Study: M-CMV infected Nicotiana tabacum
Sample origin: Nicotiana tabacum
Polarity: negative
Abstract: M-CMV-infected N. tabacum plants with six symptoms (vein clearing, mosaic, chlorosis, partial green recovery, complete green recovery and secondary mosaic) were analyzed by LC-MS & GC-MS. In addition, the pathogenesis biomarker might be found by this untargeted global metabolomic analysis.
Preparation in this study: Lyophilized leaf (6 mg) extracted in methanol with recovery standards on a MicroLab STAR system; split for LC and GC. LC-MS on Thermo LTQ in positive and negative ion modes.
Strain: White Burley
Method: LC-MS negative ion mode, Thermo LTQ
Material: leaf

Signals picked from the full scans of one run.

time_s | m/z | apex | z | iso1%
293 | 699.6 | 7.1e2 | - | -
293 | 584.4 | 6.5e2 | - | -
293 | 588.9 | 4.5e3 | 1 | 29
293 | 619.4 | 4.1e3 | 1 | 37
293 | 603.1 | 1.1e3 | - | -
294 | 489.1 | 9.7e2 | - | -
294 | 206.3 | 9.0e2 | - | -
294 | 423.4 | 5.2e3 | 1 | 35
294 | 425.2 | 2.6e3 | 1 | 46
294 | 335.3 | 1.5e3 | - | -
294 | 797.9 | 8.9e2 | - | -
294 | 789.5 | 7.2e2 | - | -
295 | 169.1 | 3.1e3 | - | -
295 | 498.8 | 9.2e2 | - | -
295 | 604.7 | 8.0e2 | - | -
295 | 599.4 | 6.9e2 | - | -
295 | 265.4 | 3.0e3 | - | -
295 | 667.5 | 2.9e3 | 1 | 39
295 | 413.3 | 2.8e3 | - | -
295 | 381.2 | 2.0e3 | - | -
295 | 647.4 | 9.0e2 | - | -
295 | 468.6 | 7.7e2 | - | -
295 | 400.3 | 7.0e2 | - | -
295 | 611.6 | 6.8e2 | 1 | 61
295 | 656.5 | 6.7e2 | - | -
296 | 759.4 | 5.4e3 | 1 | 37
296 | 833.7 | 1.3e3 | 1 | 67
296 | 320.5 | 1.1e3 | - | -
296 | 704.8 | 1.1e3 | - | -
296 | 457.4 | 9.8e2 | - | -
296 | 809.5 | 8.2e2 | - | -
296 | 420.3 | 7.2e2 | - | -
296 | 503.3 | 4.9e3 | 1 | 31
296 | 456.4 | 1.0e3 | - | -
296 | 717.5 | 9.4e2 | - | -
296 | 379.4 | 9.2e2 | - | -
296 | 449.0 | 9.2e2 | - | -
296 | 626.6 | 8.3e2 | - | -
296 | 813.8 | 7.3e2 | - | -
296 | 595.6 | 7.2e2 | - | -
296 | 558.7 | 6.7e2 | - | -
297 | 435.4 | 6.1e3 | 1 | 24
297 | 551.1 | 4.9e3 | - | -
297 | 801.4 | 2.8e3 | 1 | 47
297 | 321.2 | 2.3e3 | - | -
297 | 847.6 | 1.2e3 | - | -
297 | 434.6 | 1.2e3 | - | -
297 | 245.0 | 1.2e3 | - | -
297 | 553.2 | 8.6e2 | - | -
297 | 628.5 | 8.2e2 | - | -
297 | 408.7 | 7.8e2 | - | -
297 | 727.4 | 7.6e2 | - | -
297 | 476.6 | 7.1e2 | - | -
297 | 307.3 | 5.4e3 | - | -
297 | 334.6 | 2.6e3 | - | -
297 | 356.3 | 1.6e3 | - | -
297 | 803.5 | 1.5e3 | - | -
297 | 502.6 | 9.9e2 | - | -
297 | 800.8 | 8.3e2 | - | -
297 | 623.7 | 8.0e2 | - | -
297 | 581.3 | 7.8e2 | - | -
298 | 437.3 | 4.1e3 | 1 | 28
298 | 715.3 | 3.4e3 | 1 | 42
298 | 791.5 | 1.4e3 | - | -
298 | 391.1 | 1.2e3 | - | -
298 | 483.3 | 1.1e3 | - | -
298 | 649.5 | 1.1e3 | 1 | 63
298 | 411.3 | 9.7e2 | - | -
298 | 781.4 | 9.2e2 | - | -
298 | 774.9 | 8.2e2 | - | -
298 | 537.4 | 7.2e2 | - | -
298 | 250.9 | 3.5e3 | - | -
298 | 238.4 | 1.9e3 | - | -
298 | 982.8 | 1.3e3 | - | -
298 | 398.4 | 1.2e3 | - | -
298 | 591.2 | 1.1e3 | - | -
298 | 589.7 | 9.1e2 | - | -
299 | 999.6 | 1.5e3 | - | -
299 | 415.3 | 1.3e3 | - | -
299 | 518.8 | 8.2e2 | - | -
299 | 629.0 | 8.0e2 | - | -
299 | 646.0 | 7.6e2 | - | -
299 | 470.3 | 6.6e2 | - | -
299 | 222.1 | 6.9e2 | - | -
299 | 497.2 | 1.9e3 | - | -
299 | 963.1 | 1.2e3 | - | -
299 | 573.5 | 9.8e2 | - | -
299 | 423.3 | 9.8e2 | - | -
299 | 817.6 | 9.7e2 | - | -
299 | 302.3 | 7.7e2 | - | -
299 | 574.6 | 7.6e2 | - | -
300 | 307.2 | 3.7e3 | - | -
300 | 160.4 | 2.8e3 | - | -
300 | 236.2 | 1.8e3 | - | -
300 | 182.1 | 1.7e3 | - | -
300 | 859.8 | 1.3e3 | - | -
300 | 501.4 | 1.3e3 | - | -
300 | 671.4 | 1.2e3 | - | -
300 | 741.2 | 1.1e3 | - | -
300 | 515.0 | 9.4e2 | - | -
300 | 884.7 | 9.1e2 | - | -
300 | 272.3 | 8.9e2 | - | -
300 | 409.2 | 8.7e2 | - | -
300 | 497.6 | 8.4e2 | - | -
300 | 927.1 | 7.5e2 | - | -
300 | 531.3 | 7.2e2 | - | -
300 | 323.3 | 4.9e3 | - | -
300 | 324.4 | 2.5e3 | - | -
300 | 484.7 | 1.1e3 | - | -
300 | 584.5 | 9.8e2 | - | -
300 | 577.4 | 8.7e2 | - | -
300 | 683.7 | 8.6e2 | - | -
300 | 779.0 | 7.5e2 | - | -
300 | 232.2 | 7.3e2 | - | -
300 | 540.6 | 6.6e2 | - | -
301 | 868.2 | 1.3e3 | - | -
301 | 452.6 | 1.1e3 | - | -
301 | 697.2 | 9.2e2 | - | -
301 | 619.4 | 9.1e2 | - | -
301 | 911.1 | 8.2e2 | - | -
301 | 759.8 | 7.4e2 | - | -
301 | 661.5 | 7.1e2 | - | -
301 | 335.3 | 1.6e3 | - | -
301 | 527.5 | 1.4e3 | - | -
301 | 414.9 | 1.3e3 | - | -
301 | 432.7 | 8.8e2 | - | -
301 | 547.5 | 7.7e2 | - | -
301 | 960.4 | 7.4e2 | - | -
302 | 832.5 | 3.2e3 | - | -
302 | 382.8 | 2.1e3 | - | -
302 | 372.3 | 1.5e3 | - | -
302 | 693.7 | 1.2e3 | - | -
302 | 441.4 | 1.1e3 | - | -
302 | 585.4 | 1.1e3 | - | -
302 | 858.5 | 1.0e3 | - | -
302 | 625.5 | 9.9e2 | - | -
302 | 637.4 | 9.7e2 | - | -
302 | 575.4 | 8.2e2 | - | -
302 | 808.5 | 7.3e2 | - | -
302 | 639.7 | 7.0e2 | - | -
302 | 672.5 | 6.6e2 | - | -
302 | 221.2 | 5.4e3 | - | -
302 | 429.0 | 5.0e3 | 1 | 27
302 | 359.3 | 4.0e3 | - | -
302 | 235.2 | 3.5e3 | - | -
302 | 384.6 | 3.5e3 | - | -
302 | 399.3 | 3.0e3 | - | -
302 | 383.2 | 2.9e3 | 1 | 39
302 | 443.1 | 2.4e3 | 1 | 41
302 | 432.1 | 1.7e3 | - | -
302 | 903.5 | 1.4e3 | - | -
302 | 461.3 | 1.3e3 | - | -
302 | 709.6 | 1.3e3 | - | -
302 | 664.5 | 1.0e3 | - | -
302 | 929.5 | 8.4e2 | - | -
302 | 362.3 | 8.3e2 | - | -
302 | 639.0 | 7.8e2 | - | -
303 | 334.9 | 3.7e3 | - | -
303 | 239.1 | 3.2e3 | - | -
303 | 421.1 | 3.1e3 | - | -
303 | 707.4 | 3.1e3 | 1 | 36
303 | 385.3 | 2.8e3 | - | -
303 | 651.4 | 1.9e3 | - | -
303 | 350.7 | 1.5e3 | - | -
303 | 417.3 | 1.4e3 | - | -
303 | 416.5 | 1.3e3 | - | -
303 | 741.7 | 1.2e3 | - | -
303 | 300.5 | 1.2e3 | - | -
303 | 420.3 | 1.1e3 | - | -
303 | 456.8 | 9.7e2 | - | -
303 | 729.4 | 9.3e2 | - | -
303 | 653.5 | 7.7e2 | - | -
303 | 413.1 | 3.0e3 | - | -
303 | 393.3 | 2.4e3 | - | -
303 | 629.5 | 2.1e3 | 1 | 46
303 | 557.5 | 1.9e3 | - | -
303 | 111.1 | 1.6e3 | - | -
303 | 451.3 | 1.3e3 | - | -
303 | 642.7 | 1.2e3 | - | -
303 | 446.6 | 1.0e3 | - | -
303 | 453.5 | 1.0e3 | - | -
303 | 663.5 | 9.7e2 | - | -
303 | 513.4 | 8.4e2 | - | -
303 | 522.7 | 7.6e2 | - | -
303 | 751.7 | 6.5e2 | - | -
304 | 305.3 | 3.1e3 | - | -
304 | 266.3 | 1.1e3 | - | -
304 | 883.2 | 1.1e3 | - | -
304 | 478.7 | 8.6e2 | - | -
304 | 687.4 | 7.9e2 | - | -
304 | 724.7 | 7.4e2 | - | -
304 | 606.7 | 7.3e2 | - | -
304 | 655.4 | 7.2e2 | - | -
304 | 523.5 | 2.4e3 | 1 | 48
304 | 247.1 | 1.3e3 | - | -
304 | 644.1 | 9.3e2 | - | -
304 | 388.5 | 9.0e2 | - | -
304 | 713.4 | 8.4e2 | - | -
304 | 546.5 | 8.3e2 | - | -
304 | 556.9 | 7.5e2 | - | -
304 | 711.5 | 6.7e2 | - | -
304 | 586.5 | 6.5e2 | - | -
305 | 483.3 | 5.5e3 | 1 | 26
305 | 843.1 | 4.7e3 | - | -
305 | 280.3 | 3.0e3 | - | -
305 | 806.3 | 1.5e3 | - | -
305 | 272.7 | 1.4e3 | - | -
305 | 424.3 | 1.3e3 | - | -
305 | 673.7 | 1.3e3 | - | -
305 | 902.8 | 9.3e2 | - | -
305 | 468.5 | 8.7e2 | - | -
305 | 537.4 | 7.8e2 | - | -
305 | 541.4 | 7.1e2 | - | -
305 | 567.1 | 3.2e3 | - | -
305 | 181.1 | 2.9e3 | - | -
305 | 409.0 | 1.7e3 | - | -
305 | 561.5 | 1.4e3 | - | -
305 | 588.6 | 1.3e3 | 1 | 60
305 | 436.8 | 1.0e3 | - | -
305 | 548.7 | 9.1e2 | 1 | 58
305 | 796.5 | 8.1e2 | - | -
305 | 539.5 | 8.0e2 | - | -
305 | 615.5 | 7.4e2 | - | -
306 | 373.3 | 2.2e3 | - | -
306 | 469.4 | 1.9e3 | 1 | 46
306 | 580.4 | 1.7e3 | 1 | 58
306 | 627.4 | 1.5e3 | - | -
306 | 594.2 | 1.2e3 | - | -
306 | 471.4 | 1.2e3 | - | -
306 | 643.3 | 1.1e3 | - | -
306 | 232.2 | 9.9e2 | - | -
306 | 259.2 | 8.2e2 | - | -
306 | 725.6 | 7.5e2 | - | -
306 | 437.5 | 5.9e3 | - | -
306 | 697.3 | 4.7e3 | 1 | 21
306 | 387.2 | 2.5e3 | - | -
306 | 215.2 | 2.4e3 | - | -
306 | 481.4 | 2.1e3 | - | -
306 | 485.5 | 2.1e3 | 1 | 29
306 | 531.3 | 1.9e3 | - | -
306 | 396.3 | 1.2e3 | - | -
306 | 650.9 | 1.2e3 | - | -
306 | 433.3 | 1.2e3 | - | -
306 | 457.5 | 9.9e2 | - | -
306 | 874.1 | 8.2e2 | - | -
306 | 496.8 | 7.5e2 | - | -
306 | 442.6 | 6.6e2 | - | -
307 | 335.3 | 5.5e3 | - | -
307 | 791.5 | 4.0e3 | - | -
307 | 308.5 | 2.1e3 | - | -
307 | 411.4 | 1.6e3 | - | -
307 | 545.4 | 1.5e3 | - | -
307 | 909.3 | 1.2e3 | - | -
307 | 893.8 | 1.1e3 | - | -
307 | 398.3 | 1.1e3 | - | -
307 | 408.3 | 9.1e2 | - | -
307 | 502.4 | 8.7e2 | - | -
307 | 647.8 | 8.7e2 | - | -
307 | 489.4 | 7.3e2 | - | -
307 | 364.6 | 3.8e3 | - | -
307 | 645.4 | 2.3e3 | - | -
307 | 340.4 | 2.2e3 | - | -
307 | 440.4 | 2.2e3 | - | -
307 | 831.2 | 1.6e3 | - | -
307 | 418.4 | 1.4e3 | - | -
307 | 623.4 | 8.7e2 | - | -
307 | 368.4 | 1.7e3 | - | -
307 | 410.4 | 1.6e3 | - | -
307 | 463.4 | 1.3e3 | - | -
307 | 583.4 | 1.3e3 | - | -
307 | 841.1 | 9.5e2 | - | -
307 | 702.5 | 7.1e2 | - | -
307 | 252.3 | 6.7e2 | - | -
307 | 955.2 | 6.7e2 | - | -
308 | 322.3 | 3.0e3 | - | -
308 | 375.2 | 2.6e3 | - | -
308 | 386.4 | 1.4e3 | - | -
308 | 435.2 | 1.3e3 | - | -
308 | 608.9 | 1.2e3 | - | -
308 | 377.3 | 2.8e3 | - | -
308 | 376.4 | 2.6e3 | - | -
308 | 111.2 | 2.1e3 | - | -
308 | 94.0 | 2.1e3 | - | -
308 | 884.5 | 1.7e3 | - | -
308 | 96.1 | 1.4e3 | - | -
308 | 867.5 | 1.1e3 | - | -
308 | 302.4 | 1.1e3 | - | -
308 | 441.6 | 9.5e2 | - | -
308 | 515.4 | 7.1e2 | - | -
308 | 602.8 | 7.0e2 | - | -
309 | 619.2 | 3.7e3 | 1 | 38
309 | 621.2 | 3.1e3 | 1 | 29
309 | 206.4 | 3.0e3 | - | -
309 | 644.9 | 1.4e3 | - | -
309 | 240.2 | 9.2e2 | - | -
309 | 472.4 | 7.8e2 | - | -
309 | 565.2 | 7.8e2 | - | -
309 | 587.3 | 7.6e2 | - | -
309 | 569.5 | 7.5e2 | - | -
309 | 514.4 | 7.0e2 | - | -
309 | 540.6 | 6.8e2 | - | -
309 | 464.4 | 6.6e2 | - | -
309 | 524.7 | 2.1e3 | - | -
309 | 392.4 | 2.0e3 | - | -
309 | 222.3 | 1.4e3 | - | -
309 | 715.3 | 1.1e3 | - | -
309 | 497.4 | 8.5e2 | - | -
309 | 522.6 | 7.7e2 | - | -
309 | 521.5 | 7.7e2 | - | -
309 | 526.5 | 7.1e2 | - | -
310 | 378.2 | 4.5e3 | - | -
310 | 254.6 | 3.3e3 | - | -
310 | 608.2 | 3.2e3 | - | -
310 | 306.3 | 3.0e3 | - | -
310 | 351.3 | 3.0e3 | - | -
310 | 443.2 | 2.2e3 | - | -
310 | 421.1 | 1.3e3 | - | -
310 | 487.5 | 1.2e3 | - | -
310 | 459.4 | 1.2e3 | - | -
310 | 585.6 | 1.2e3 | - | -
310 | 509.4 | 7.5e2 | - | -
310 | 511.1 | 6.7e2 | - | -
310 | 378.4 | 2.4e3 | - | -
310 | 342.4 | 1.8e3 | - | -
310 | 128.1 | 1.7e3 | - | -
310 | 535.4 | 1.3e3 | - | -
310 | 930.3 | 1.1e3 | - | -
310 | 671.6 | 1.0e3 | - | -
310 | 553.4 | 9.1e2 | - | -
310 | 422.2 | 7.7e2 | - | -
311 | 249.2 | 4.6e3 | - | -
311 | 902.9 | 1.6e3 | - | -
311 | 618.7 | 1.3e3 | - | -
311 | 491.4 | 1.2e3 | - | -
311 | 906.1 | 1.1e3 | - | -
311 | 477.5 | 7.3e2 | - | -
311 | 631.4 | 1.7e3 | - | -
311 | 773.6 | 1.4e3 | 1 | 65
311 | 390.5 | 1.0e3 | - | -
311 | 891.6 | 8.3e2 | - | -
311 | 660.0 | 6.9e2 | - | -
312 | 613.5 | 2.5e3 | - | -
312 | 885.7 | 1.9e3 | - | -
312 | 843.6 | 1.8e3 | - | -
312 | 942.2 | 1.3e3 | - | -
312 | 689.5 | 1.2e3 | - | -
312 | 685.6 | 1.2e3 | - | -
312 | 628.9 | 1.2e3 | - | -
312 | 595.3 | 1.1e3 | - | -
312 | 921.5 | 3.7e3 | 1 | 46
312 | 407.2 | 1.4e3 | - | -
312 | 828.1 | 1.1e3 | - | -
312 | 222.1 | 1.0e3 | - | -
312 | 247.2 | 8.3e2 | - | -
312 | 525.4 | 7.8e2 | - | -
313 | 172.4 | 4.6e3 | - | -
313 | 691.5 | 3.4e3 | 1 | 38
313 | 412.4 | 2.5e3 | - | -
313 | 460.5 | 2.0e3 | - | -
313 | 273.3 | 1.5e3 | - | -
313 | 681.6 | 1.5e3 | - | -
313 | 944.3 | 1.2e3 | 1 | 74
313 | 673.6 | 1.0e3 | - | -
313 | 728.6 | 9.8e2 | - | -
313 | 550.8 | 9.1e2 | - | -
313 | 408.3 | 8.5e2 | - | -
313 | 713.4 | 7.9e2 | - | -
313 | 776.6 | 4.0e3 | 1 | 51
313 | 579.3 | 3.4e3 | - | -
313 | 454.9 | 2.2e3 | - | -
313 | 458.7 | 1.7e3 | - | -
313 | 543.4 | 1.3e3 | - | -
313 | 489.4 | 1.2e3 | - | -
313 | 555.5 | 9.4e2 | - | -
313 | 970.7 | 8.2e2 | - | -
313 | 365.4 | 6.1e3 | 1 | 35
313 | 301.3 | 4.0e3 | - | -
313 | 780.0 | 2.0e3 | - | -
313 | 455.4 | 1.6e3 | - | -
313 | 499.5 | 1.2e3 | - | -
313 | 929.3 | 1.2e3 | - | -
313 | 854.4 | 1.1e3 | - | -
313 | 729.7 | 1.0e3 | - | -
314 | 882.2 | 3.5e3 | - | -
314 | 697.4 | 2.9e3 | - | -
314 | 467.4 | 2.4e3 | - | -
314 | 695.6 | 2.1e3 | 1 | 70
314 | 195.2 | 2.0e3 | - | -
314 | 830.4 | 1.9e3 | - | -
314 | 650.1 | 1.7e3 | - | -
314 | 513.4 | 1.2e3 | - | -
314 | 362.4 | 1.1e3 | - | -
314 | 388.4 | 1.0e3 | - | -
314 | 905.0 | 8.4e2 | - | -
314 | 391.3 | 2.7e3 | - | -
314 | 369.3 | 2.4e3 | - | -
314 | 657.3 | 2.2e3 | - | -
314 | 661.0 | 1.6e3 | - | -
314 | 867.4 | 1.4e3 | - | -
314 | 726.8 | 1.4e3 | - | -
